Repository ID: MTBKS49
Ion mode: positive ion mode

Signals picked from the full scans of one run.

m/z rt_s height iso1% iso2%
490.738 1148 3.2e1 - -
493.742 1148 3.1e1 - -
486.739 1148 2.9e1 - -
339.812 1148 5.7e1 - -
281.048 1148 5.4e1 - -
360.825 1148 2.8e1 - -
377.840 1149 3.2e1 - -
183.962 1149 3.0e1 - -
359.830 1149 2.6e1 - -
159.966 1149 6.3e1 - -
147.951 1150 4.3e1 - -
445.751 1150 2.8e1 - -
489.740 1150 3.8e1 - -
336.815 1151 2.9e1 - -
117.935 1152 4.8e1 - -
297.080 1152 8.0e1 - -
386.840 1152 4.4e1 - -
135.942 1152 3.2e1 - -
387.829 1152 3.1e1 - -
384.836 1153 6.2e1 - -
342.807 1153 4.4e1 - -
146.955 1153 3.7e1 - -
161.967 1153 3.6e1 - -
345.811 1154 4.7e1 - -
103.963 1154 3.0e1 - -
298.858 1154 2.7e1 - -
281.052 1154 4.8e1 - -
149.934 1154 4.7e1 - -
487.743 1154 4.0e1 - -
259.847 1155 3.0e1 - -
490.740 1155 2.6e1 - -
188.978 1155 3.6e1 - -
147.941 1156 7.2e1 - -
385.840 1156 4.7e1 - -
381.838 1156 4.1e1 - -
178.991 1156 3.0e1 - -
448.737 1156 2.6e1 - -
131.930 1156 2.4e1 - -
378.833 1156 3.0e1 - -
387.832 1156 2.3e1 - -
342.812 1157 3.5e1 - -
187.978 1157 2.6e1 - -
339.807 1157 4.8e1 - -
281.046 1157 3.6e1 - -
300.865 1158 3.2e1 - -
298.852 1158 2.3e1 - -
337.814 1159 2.7e1 - -
156.967 1159 2.4e1 - -
265.867 1159 2.3e1 - -
388.838 1160 3.1e1 - -
161.969 1160 4.3e1 - -
493.742 1160 3.1e1 - -
385.829 1161 3.9e1 - -
342.812 1162 4.1e1 - -
489.739 1162 3.2e1 - -
446.757 1162 2.4e1 - -
149.932 1162 5.1e1 - -
147.942 1163 7.1e1 - -
345.816 1163 3.9e1 - -
381.843 1163 3.0e1 - -
379.829 1163 3.0e1 - -
336.818 1163 2.5e1 - -
103.964 1164 3.2e1 - -
338.817 1164 2.8e1 - -
256.854 1164 2.4e1 - -
495.736 1164 2.4e1 - -
117.963 1164 3.9e1 - -
138.970 1164 3.5e1 - -
378.841 1164 3.1e1 - -
223.065 1166 5.1e1 - -
388.835 1166 3.2e1 - -
146.950 1167 4.2e1 - -
163.941 1167 3.5e1 - -
183.960 1167 2.6e1 - -
